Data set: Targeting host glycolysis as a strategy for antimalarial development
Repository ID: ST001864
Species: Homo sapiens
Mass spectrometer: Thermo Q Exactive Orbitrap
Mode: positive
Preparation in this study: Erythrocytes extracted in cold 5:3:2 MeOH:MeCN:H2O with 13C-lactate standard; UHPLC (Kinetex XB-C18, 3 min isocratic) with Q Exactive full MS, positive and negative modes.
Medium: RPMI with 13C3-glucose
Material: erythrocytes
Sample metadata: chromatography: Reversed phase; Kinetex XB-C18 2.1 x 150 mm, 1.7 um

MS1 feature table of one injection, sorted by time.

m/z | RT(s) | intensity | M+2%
370.031 | 77 | 2.1e5 | -
169.018 | 78 | 2.0e5 | -
248.147 | 79 | 2.3e5 | -
295.025 | 79 | 2.2e5 | -
144.081 | 79 | 2.1e5 | -
129.490 | 79 | 2.3e5 | -
176.989 | 79 | 2.0e5 | -
271.974 | 80 | 2.3e5 | -
193.960 | 80 | 2.0e5 | -
153.010 | 80 | 2.0e5 | -
126.022 | 80 | 1.9e5 | -
269.573 | 81 | 2.2e5 | -
228.538 | 81 | 1.9e5 | -
186.131 | 82 | 2.0e5 | -
269.126 | 82 | 1.7e5 | -
152.951 | 82 | 1.7e5 | -
241.991 | 82 | 1.4e5 | -
164.967 | 85 | 1.7e5 | -
134.979 | 87 | 2.0e5 | -
155.991 | 87 | 1.9e5 | -
185.964 | 87 | 1.6e5 | -
181.970 | 87 | 2.2e5 | -
254.964 | 87 | 2.1e5 | -
157.083 | 87 | 1.7e5 | -
212.955 | 87 | 1.5e5 | -
65.002 | 89 | 1.5e5 | -
274.103 | 91 | 1.5e5 | -
278.080 | 92 | 1.5e5 | -
292.959 | 92 | 1.4e5 | -
301.141 | 94 | 1.2e5 | -
303.953 | 94 | 8.6e4 | -
237.959 | 94 | 2.3e5 | -
418.059 | 94 | 1.3e5 | -
340.046 | 94 | 1.1e5 | -
250.209 | 94 | 8.0e4 | -
126.494 | 95 | 9.9e4 | -
332.562 | 96 | 1.8e5 | -
145.988 | 96 | 1.8e5 | -
167.954 | 96 | 1.7e5 | -
180.946 | 97 | 1.9e5 | -
76.022 | 97 | 1.6e5 | -
223.118 | 97 | 7.2e4 | -
170.096 | 97 | 6.2e4 | -
637.156 | 98 | 1.9e5 | -
290.080 | 98 | 1.1e5 | -
362.010 | 99 | 2.1e5 | -
311.098 | 99 | 1.3e5 | -
174.112 | 99 | 8.2e4 | -
262.128 | 99 | 7.5e4 | -
146.118 | 99 | 6.8e4 | -
192.159 | 99 | 6.4e4 | -
142.032 | 99 | 1.7e5 | -
440.023 | 99 | 1.3e5 | -
364.011 | 99 | 9.0e4 | -
68.352 | 99 | 7.6e4 | -
324.402 | 100 | 2.2e5 | -
669.091 | 100 | 2.2e5 | -
173.523 | 100 | 2.2e5 | -
77.022 | 100 | 2.1e5 | -
668.085 | 100 | 2.0e5 | -
181.944 | 100 | 2.0e5 | -
79.055 | 100 | 1.9e5 | -
146.060 | 100 | 1.8e5 | -
597.218 | 100 | 1.6e5 | -
207.000 | 100 | 7.9e4 | -
451.034 | 101 | 2.3e5 | -
245.059 | 101 | 1.7e5 | -
546.189 | 101 | 1.4e5 | -
133.101 | 101 | 8.3e4 | -
229.012 | 101 | 7.2e4 | -
112.040 | 101 | 6.6e4 | -
191.978 | 101 | 1.3e5 | -
361.002 | 101 | 1.3e5 | -
340.081 | 101 | 8.4e4 | -
185.092 | 101 | 6.6e4 | -
248.147 | 102 | 2.1e5 | -
139.021 | 102 | 2.1e5 | -
189.123 | 102 | 9.3e4 | -
165.938 | 102 | 7.6e4 | -
213.017 | 102 | 6.4e4 | -
187.134 | 102 | 5.7e4 | -
122.060 | 102 | 2.3e5 | -
311.996 | 102 | 9.4e4 | -
189.074 | 102 | 7.4e4 | -
198.957 | 102 | 7.0e4 | -
355.069 | 102 | 5.6e4 | -
128.514 | 103 | 8.4e4 | -
162.058 | 103 | 6.9e4 | -
133.101 | 104 | 1.4e5 | -
398.878 | 104 | 1.3e5 | -
227.200 | 104 | 6.6e4 | -
319.705 | 104 | 1.5e5 | -
191.164 | 104 | 6.8e4 | -
330.058 | 104 | 6.7e4 | -
264.968 | 104 | 6.3e4 | -
71.061 | 104 | 6.2e4 | -
126.091 | 104 | 5.7e4 | -
161.027 | 104 | 5.6e4 | -
157.042 | 105 | 1.9e5 | -
319.304 | 105 | 1.9e5 | -
342.073 | 105 | 1.9e5 | -
363.253 | 105 | 5.3e4 | -
191.049 | 106 | 2.3e5 | -
317.115 | 106 | 1.9e5 | -
186.112 | 106 | 6.2e4 | -
156.991 | 106 | 4.8e4 | -
185.964 | 106 | 1.6e5 | -
140.071 | 107 | 1.5e5 | -
399.129 | 107 | 1.4e5 | -
292.102 | 107 | 7.2e4 | -
261.109 | 107 | 6.6e4 | -
340.045 | 107 | 1.4e5 | -
392.287 | 107 | 6.3e4 | -
162.058 | 107 | 5.2e4 | -
221.973 | 108 | 1.7e5 | -
108.001 | 108 | 1.7e5 | -
134.106 | 108 | 1.4e5 | -
112.018 | 108 | 6.7e4 | -
149.020 | 108 | 6.5e4 | -
314.084 | 109 | 1.7e5 | -
223.118 | 109 | 4.1e4 | -
78.997 | 109 | 1.5e5 | -
143.118 | 109 | 1.0e5 | -
304.248 | 109 | 4.4e4 | -
227.164 | 109 | 4.1e4 | -
100.012 | 110 | 2.2e5 | -
117.006 | 110 | 1.5e5 | -
116.967 | 110 | 1.1e5 | -
201.123 | 110 | 1.0e5 | -
419.315 | 110 | 1.0e5 | -
124.087 | 110 | 4.2e4 | -
134.956 | 111 | 1.5e5 | -
285.610 | 111 | 1.2e5 | -
158.117 | 111 | 9.0e4 | -
229.143 | 111 | 5.8e4 | -
141.983 | 111 | 1.4e5 | -
215.126 | 111 | 1.3e5 | -
163.965 | 111 | 1.1e5 | -
172.097 | 111 | 5.4e4 | -
164.071 | 111 | 4.5e4 | -
147.044 | 112 | 1.8e5 | -
159.007 | 112 | 5.1e4 | -
238.071 | 113 | 1.2e5 | -
148.039 | 113 | 9.1e4 | -
188.128 | 113 | 4.7e4 | -
195.138 | 113 | 4.5e4 | -
117.006 | 113 | 1.3e5 | -
128.514 | 113 | 6.6e4 | -
156.077 | 113 | 5.9e4 | -
155.070 | 113 | 5.5e4 | -
287.162 | 113 | 4.2e4 | -
375.224 | 114 | 1.1e5 | -
181.097 | 114 | 5.4e4 | -
222.971 | 114 | 1.3e5 | -
242.158 | 114 | 1.0e5 | -
140.068 | 114 | 9.5e4 | -
82.066 | 115 | 2.2e5 | -
331.988 | 115 | 1.7e5 | -
256.081 | 115 | 1.0e5 | -
377.262 | 115 | 4.4e4 | -
145.035 | 116 | 8.9e4 | -
101.108 | 116 | 8.2e4 | -
195.968 | 116 | 5.3e4 | -
117.960 | 116 | 8.5e4 | -
236.975 | 116 | 8.3e4 | -
174.132 | 116 | 4.6e4 | -
79.054 | 117 | 1.4e5 | -
109.076 | 117 | 7.9e4 | -
266.233 | 118 | 9.5e4 | -
118.050 | 118 | 8.4e4 | -
75.058 | 118 | 7.9e4 | -
327.008 | 118 | 5.9e4 | -
116.967 | 118 | 1.7e5 | -
201.008 | 118 | 1.3e5 | -
156.966 | 118 | 1.1e5 | -
163.965 | 118 | 1.0e5 | -
140.996 | 118 | 9.4e4 | -
319.505 | 119 | 2.1e5 | -
195.102 | 119 | 1.2e5 | -
172.133 | 119 | 6.1e4 | -
154.086 | 119 | 6.1e4 | -
188.115 | 120 | 1.1e5 | -
145.104 | 120 | 1.1e5 | -
120.024 | 120 | 1.1e5 | -
419.315 | 120 | 8.2e4 | -
161.012 | 120 | 8.1e4 | -
203.139 | 120 | 7.6e4 | -
164.079 | 120 | 4.3e4 | -
112.018 | 120 | 1.3e5 | -
121.966 | 120 | 1.1e5 | -
121.068 | 120 | 1.0e5 | -
149.091 | 120 | 8.3e4 | -
126.103 | 120 | 8.1e4 | -
301.141 | 121 | 2.2e5 | -
217.957 | 121 | 1.9e5 | -
317.115 | 121 | 1.4e5 | -
118.943 | 121 | 1.4e5 | -
375.223 | 121 | 9.2e4 | -
136.953 | 121 | 8.5e4 | -
128.019 | 121 | 8.3e4 | -
